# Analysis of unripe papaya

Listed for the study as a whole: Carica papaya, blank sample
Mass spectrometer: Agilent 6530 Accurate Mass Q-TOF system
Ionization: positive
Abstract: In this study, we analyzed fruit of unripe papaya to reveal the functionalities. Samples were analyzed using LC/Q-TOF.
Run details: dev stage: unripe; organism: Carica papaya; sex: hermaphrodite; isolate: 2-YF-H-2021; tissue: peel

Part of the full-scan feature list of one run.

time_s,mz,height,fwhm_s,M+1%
15,924.014,3.5e3,21,-
26,182.982,3.4e3,26,-
28,922.010,1.0e5,21,20
28,121.051,3.3e4,21,-
31,924.014,3.8e3,21,-
49,922.010,1.1e5,21,19
49,121.051,3.4e4,21,-
51,182.982,3.3e3,16,-
59,924.013,4.3e3,21,-
71,922.010,1.2e5,21,20
71,121.051,3.5e4,21,-
79,924.014,4.5e3,21,-
92,116.977,3.4e3,9,-
93,922.010,1.2e5,21,20
93,121.051,3.3e4,21,-
93,158.002,1.0e4,11,-
95,922.010,1.2e5,21,21
96,112.002,3.9e3,1,-
97,151.035,6.7e3,5,-
97,110.009,2.4e4,5,-
97,125.986,1.4e4,5,-
97,130.967,3.1e3,70,-
97,143.001,1.2e4,6,-
97,127.024,1.2e4,5,-
97,84.960,1.1e4,6,-
98,168.050,6.8e3,5,20
98,162.050,3.6e3,6,-
98,145.035,5.2e3,7,-
98,182.982,4.5e3,16,-
98,112.004,4.5e3,3,-
98,111.010,4.4e3,5,-
98,251.160,1.1e4,6,14
98,132.003,9.0e3,8,-
99,149.019,4.3e3,9,-
99,104.009,6.5e3,7,-
102,121.051,2.8e4,21,-
103,114.102,3.2e3,6,-
103,130.087,6.3e3,5,-
103,309.165,4.4e3,4,-
104,131.129,1.8e4,8,-
104,147.112,1.7e4,4,-
104,293.182,5.2e3,7,-
104,156.076,1.1e4,4,10
105,147.030,4.1e3,4,-
105,924.014,4.0e3,21,-
105,145.144,5.0e3,8,-
105,175.118,3.5e4,10,11
107,189.159,2.4e4,6,-
107,164.073,9.6e3,8,-
108,122.925,3.4e4,3,-
108,290.846,2.3e4,3,4
108,206.886,1.4e4,3,-
108,274.873,7.3e3,3,-
108,542.731,6.4e3,3,-
108,526.756,3.8e3,3,-
108,251.030,3.7e3,4,-
108,544.730,3.5e3,2,-
108,442.796,3.4e3,3,-
108,458.769,5.2e3,2,-
108,124.923,5.3e3,3,-
109,292.933,6.0e3,2,-
110,208.972,2.9e4,2,6
110,192.998,3.7e3,3,-
110,162.075,3.1e3,7,-
110,378.982,1.2e4,2,-
111,262.068,1.6e4,2,11
111,155.042,3.7e3,3,-
111,371.024,3.1e3,3,-
111,171.016,1.5e4,3,7
112,304.149,9.3e3,5,19
112,185.032,6.3e3,2,-
112,381.079,3.2e3,4,-
112,122.964,3.2e3,4,-
112,319.033,8.7e3,5,15
112,326.128,3.6e3,2,-
112,333.069,3.2e4,2,15
112,224.112,2.0e4,3,12
112,206.102,7.6e3,3,13
112,238.092,1.0e4,4,-
112,60.045,5.0e3,4,-
112,337.171,4.6e3,3,18
112,347.085,3.2e3,2,-
113,87.055,5.2e4,4,-
113,74.024,1.4e4,4,-
113,135.064,7.2e3,4,-
113,133.060,8.5e5,4,-
113,116.034,5.7e4,4,6
113,106.050,1.9e4,4,-
113,220.081,1.9e4,4,-
113,268.104,1.1e4,3,-
113,250.092,6.0e3,4,-
113,481.085,4.8e3,4,28
114,134.061,5.3e4,4,-
114,184.072,1.8e4,4,-
114,88.042,1.2e4,4,-
114,258.110,3.3e3,3,-
114,259.092,5.8e4,3,-
114,295.113,4.2e5,3,-
114,234.096,7.4e3,3,17
114,74.056,3.7e3,2,-
114,147.076,2.2e5,3,-
115,104.107,5.8e5,3,-
115,130.050,1.3e5,3,-
115,273.107,7.0e3,2,-
115,296.115,5.5e4,3,20
115,120.065,2.0e4,2,-
115,643.136,4.1e3,5,-
115,725.243,3.3e3,5,-
115,264.107,3.2e3,3,-
116,278.102,1.2e4,3,-
116,273.107,7.5e3,5,-
116,260.095,6.7e3,2,-
117,310.126,2.6e4,5,-
117,291.118,1.3e4,5,-
117,102.055,9.3e3,4,-
117,234.097,8.7e3,4,-
117,311.130,5.0e3,5,19
117,280.995,3.9e3,8,-
118,148.062,3.9e4,5,-
118,86.060,7.9e3,5,-
118,250.102,3.1e3,3,-
118,298.064,4.7e3,5,-
118,432.167,3.4e3,3,24
118,166.053,3.3e3,4,-
118,475.176,2.5e4,4,-
118,174.969,3.3e3,9,-
118,292.111,4.0e3,6,-
118,265.105,3.1e3,4,-
119,266.123,4.3e5,6,12
119,104.071,9.0e4,5,7
119,248.112,6.8e4,6,-
119,476.168,1.2e4,4,23
119,264.107,4.7e3,6,-
119,282.117,1.4e4,6,17
119,432.170,3.6e3,4,23
119,203.149,5.0e3,6,-
119,230.101,4.5e3,6,-
119,385.092,4.3e3,7,-
119,249.115,8.3e3,6,-
119,490.175,5.5e3,5,25
119,234.989,4.3e3,8,-
119,289.556,3.3e3,2,-
120,446.185,7.0e3,4,19
120,414.045,4.8e3,6,-
120,69.034,3.5e3,7,-
120,289.065,1.2e4,5,-
120,85.029,8.1e3,7,-
120,163.060,7.7e3,7,-
120,97.028,5.7e3,7,-
120,199.024,5.0e3,7,-
120,129.065,3.8e3,5,-
120,415.052,4.1e3,7,-
121,127.039,1.8e4,7,-
121,495.019,4.8e3,7,20
121,198.095,4.1e3,7,-
121,261.040,3.5e3,3,-
121,189.086,3.3e3,5,-
121,279.146,3.2e3,4,-
121,289.559,3.2e3,5,-
121,837.134,3.2e3,6,-
121,325.112,1.5e4,6,18
121,275.998,3.1e3,4,-
121,160.096,7.4e3,6,-
121,381.079,5.8e3,6,-
121,204.086,5.3e3,7,-
121,276.002,3.1e3,6,-
121,145.049,1.4e4,7,-
121,98.984,1.2e4,18,-
121,370.084,9.6e3,5,35
121,361.152,5.9e3,6,25
121,365.105,3.8e3,6,-
122,541.142,6.2e3,5,53
122,180.085,5.7e3,6,-
122,397.042,3.8e3,8,-
122,739.159,3.4e3,6,-
122,712.202,3.3e3,4,56
122,236.112,5.6e3,7,-
122,99.043,3.2e3,7,-
122,138.055,1.7e5,5,8
122,360.149,3.9e4,6,-
122,186.969,4.4e3,10,-
123,116.071,9.5e4,5,7
123,177.063,3.3e3,5,-
123,278.119,3.2e3,1,-
123,343.123,5.3e3,6,-
123,216.979,4.2e3,8,-
124,278.122,4.1e3,7,-
125,134.079,5.7e3,6,-
126,205.084,5.0e3,6,-
126,129.102,5.0e3,6,-
127,175.107,4.2e5,6,9
127,70.066,1.5e4,7,7
127,296.133,3.7e3,11,-
127,112.076,1.9e4,7,9
127,293.170,1.6e4,8,19
127,349.207,6.1e3,5,18
128,337.160,8.1e4,9,-
128,319.149,1.1e4,9,17
128,131.118,2.5e4,5,-
129,114.091,5.4e3,6,-
